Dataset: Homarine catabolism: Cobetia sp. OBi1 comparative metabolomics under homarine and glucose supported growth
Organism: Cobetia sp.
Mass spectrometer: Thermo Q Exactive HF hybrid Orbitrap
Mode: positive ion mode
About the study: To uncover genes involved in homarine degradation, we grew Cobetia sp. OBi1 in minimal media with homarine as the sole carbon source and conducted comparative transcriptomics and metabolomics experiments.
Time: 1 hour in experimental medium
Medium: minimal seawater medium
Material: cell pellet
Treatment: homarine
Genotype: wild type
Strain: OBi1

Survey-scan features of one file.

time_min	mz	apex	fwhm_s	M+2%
13.88	812.903	1.1e4	7	-
13.88	132.630	1.1e4	11	-
13.88	140.107	9.8e3	288	-
13.88	150.091	9.5e3	51	-
13.88	120.081	9.2e3	41	-
13.88	139.086	8.6e3	33	-
13.90	134.025	7.5e4	14	-
13.90	179.010	3.2e4	17	-
13.90	646.030	2.2e4	19	-
13.90	245.025	2.0e4	29	-
13.90	347.985	1.2e4	13	-
13.90	576.976	1.2e4	13	-
13.90	481.903	1.2e4	14	-
13.90	170.100	9.2e3	89	-
13.90	383.944	7.8e3	10	-
13.91	153.957	1.9e4	21	-
13.91	535.506	1.5e4	12	-
13.91	211.005	1.2e4	25	-
13.91	134.032	1.1e4	16	-
13.91	131.162	1.1e4	13	-
13.91	420.332	1.1e4	100	-
13.91	108.058	1.0e4	7	-
13.91	122.060	9.0e3	32	-
13.93	367.971	8.0e4	20	-
13.93	391.958	7.0e4	17	-
13.93	482.965	6.7e4	18	-
13.93	124.039	2.9e4	26	-
13.93	531.036	2.5e4	15	-
13.93	61.061	1.7e4	21	-
13.93	221.008	1.6e4	25	-
13.93	294.975	1.4e4	19	-
13.93	97.051	1.0e4	36	-
13.93	366.909	8.7e3	17	-
13.93	829.942	8.5e3	6	-
13.94	162.009	8.0e4	207	-
13.94	413.987	3.5e4	26	-
13.94	235.950	2.6e4	19	-
13.94	246.021	2.5e4	25	-
13.94	262.034	2.1e4	23	-
13.94	467.923	2.1e4	15	-
13.94	292.942	1.3e4	23	-
13.94	251.015	1.3e4	8	-
13.94	440.993	1.3e4	25	-
13.94	114.055	9.4e3	24	-
13.94	126.055	9.3e3	46	-
13.94	536.165	8.0e3	66	-
13.94	596.897	7.8e3	8	-
13.96	268.951	1.6e4	19	-
13.96	252.939	1.5e4	48	-
13.96	114.559	1.4e4	24	-
13.96	350.932	1.4e4	19	-
13.96	94.546	1.0e4	32	-
13.96	147.977	9.1e3	54	-
13.96	73.085	7.7e3	9	-
13.98	62.049	8.4e3	25	-
13.98	116.127	7.9e3	26	-
13.99	128.071	1.1e4	166	-
14.01	193.134	8.7e3	55	-
14.03	164.007	3.9e4	184	-
14.03	397.974	1.3e4	37	-
14.03	670.980	1.2e4	19	-
14.03	140.143	7.7e3	25	-
14.03	108.068	7.7e3	24	-
14.03	227.002	7.5e3	25	-
14.04	202.997	3.4e4	28	-
14.04	260.001	2.5e4	26	-
14.04	195.122	1.3e4	324	-
14.04	151.097	7.8e3	47	-
14.04	247.166	7.5e3	40	-
14.08	187.000	1.8e4	30	-
14.08	250.941	1.5e4	37	-
14.09	256.263	8.7e3	50	-
14.11	429.016	2.4e4	21	-
14.11	323.057	1.3e4	15	-
14.11	210.196	1.1e4	50	-
14.11	458.025	7.9e3	14	-
14.13	108.058	1.0e4	9	-
14.13	198.149	8.6e3	15	-
14.15	746.098	2.8e4	17	-
14.16	456.027	1.4e4	27	-
14.20	220.133	9.7e3	196	-
14.22	215.081	7.6e4	14	-
14.22	248.076	4.2e4	10	-
14.22	602.914	1.1e4	9	-
14.22	650.985	9.1e3	9	-
14.22	535.991	7.7e3	6	-
14.24	487.920	1.1e4	11	-
14.24	343.295	9.8e3	162	-
14.24	470.881	8.0e3	13	-
14.26	372.926	1.4e4	13	-
14.26	298.059	1.0e4	14	-
14.27	143.081	8.9e4	4	-
14.27	159.076	4.3e4	5	-
14.29	353.997	1.9e4	13	-
14.29	182.009	7.8e3	11	-
14.29	401.869	7.8e3	11	-
14.29	432.238	7.8e3	37	-
14.31	297.057	5.3e4	12	-
14.31	257.932	4.4e4	18	-
14.31	285.964	1.6e4	20	-
14.33	312.040	3.0e4	31	-
14.33	220.916	2.4e4	29	-
14.33	310.959	1.8e4	18	-
14.33	215.016	1.7e4	12	-
14.33	254.939	1.2e4	59	-
14.33	315.067	8.9e3	14	-
14.33	256.166	7.8e3	16	-
14.34	262.888	7.7e4	19	-
14.34	166.014	2.4e4	30	-
14.34	278.862	2.1e4	21	-
14.34	322.946	1.7e4	18	-
14.34	256.030	1.5e4	15	-
14.34	306.003	1.5e4	16	-
14.34	191.010	1.4e4	22	-
14.34	382.837	1.4e4	15	-
14.36	93.045	1.5e4	8	-
14.36	284.197	1.2e4	51	-
14.36	264.884	8.1e3	13	-
14.38	158.912	3.1e4	30	-
14.38	360.180	7.6e3	12	-
14.40	176.961	3.2e4	41	-
14.40	149.109	8.5e3	55	-
14.42	183.965	6.4e4	41	-
14.42	76.040	8.8e3	82	-
14.43	190.107	3.4e4	134	-
14.43	198.944	2.4e4	43	-
14.43	140.986	2.1e4	68	-
14.43	392.288	8.1e3	21	-
14.45	143.081	8.4e4	9	-
14.45	161.092	7.5e4	12	-
14.45	196.108	6.1e4	7	-
14.45	162.076	5.7e4	8	-
14.45	274.032	1.4e4	9	-
14.45	398.937	1.1e4	12	-
14.47	93.074	9.5e3	72	-
14.47	144.934	8.9e3	38	-
14.47	379.898	8.0e3	23	-
14.49	223.945	1.9e4	62	-
14.49	284.870	1.1e4	26	-
14.49	278.988	1.1e4	11	-
14.49	300.970	9.2e3	6	-
14.49	296.998	9.0e3	25	-
14.50	270.148	7.8e3	35	-
14.54	180.894	2.2e4	61	-
14.54	318.893	1.3e4	43	-
14.56	198.007	1.5e4	53	-
14.56	204.913	1.2e4	65	-
14.56	156.981	9.5e3	36	-
14.58	157.074	3.8e4	76	-
14.58	224.979	3.6e4	45	-
14.58	292.043	1.6e4	28	-
14.58	310.009	1.0e4	12	-
14.62	156.077	1.2e4	100	-
14.62	492.324	7.8e3	55	-
14.62	111.081	7.6e3	46	-
14.63	104.107	3.4e4	70	-
14.65	141.074	8.8e4	4	-
14.65	144.065	6.8e4	4	-
14.65	148.060	6.8e4	6	-
14.65	124.100	3.6e4	7	-
14.65	180.088	3.1e4	6	-
14.65	139.051	2.5e4	5	-
14.65	132.077	9.0e3	37	-
14.65	155.087	8.6e3	17	-
14.67	144.102	8.7e3	131	-
14.67	420.877	8.5e3	18	-
14.69	718.279	2.3e4	13	-
14.69	276.921	1.1e4	86	-
14.69	262.897	9.4e3	54	-
14.69	188.128	8.5e3	123	-
14.69	340.875	8.3e3	36	-
14.74	138.066	1.6e4	8	-
14.78	111.069	9.1e3	72	-
14.80	498.855	8.7e3	50	-
14.80	222.911	7.8e3	66	-
14.83	176.139	2.9e4	229	-
14.83	339.264	1.3e4	83	-
14.83	286.113	9.2e3	9	-
14.85	162.076	8.0e4	6	-
14.85	144.081	1.8e4	23	-
14.85	752.224	1.4e4	13	-
14.85	275.277	9.2e3	105	-
14.87	196.108	7.5e4	8	-
14.87	96.056	7.0e4	15	-
14.87	730.243	4.1e4	12	-
14.87	120.056	3.7e4	13	-
14.87	85.051	3.2e4	15	-
14.87	113.046	1.6e4	23	-
14.87	134.096	1.5e4	17	-
14.87	382.130	1.4e4	88	-
14.87	260.151	9.9e3	66	-
14.87	114.055	8.7e3	46	-
14.87	180.904	7.6e3	40	-
14.89	230.248	1.1e4	106	-
14.91	272.143	3.4e4	92	-
14.91	106.065	2.0e4	16	-
14.91	73.085	9.2e3	44	-
14.91	156.138	7.6e3	39	-
14.92	148.112	1.5e4	37	-
14.94	153.090	7.9e4	4	-
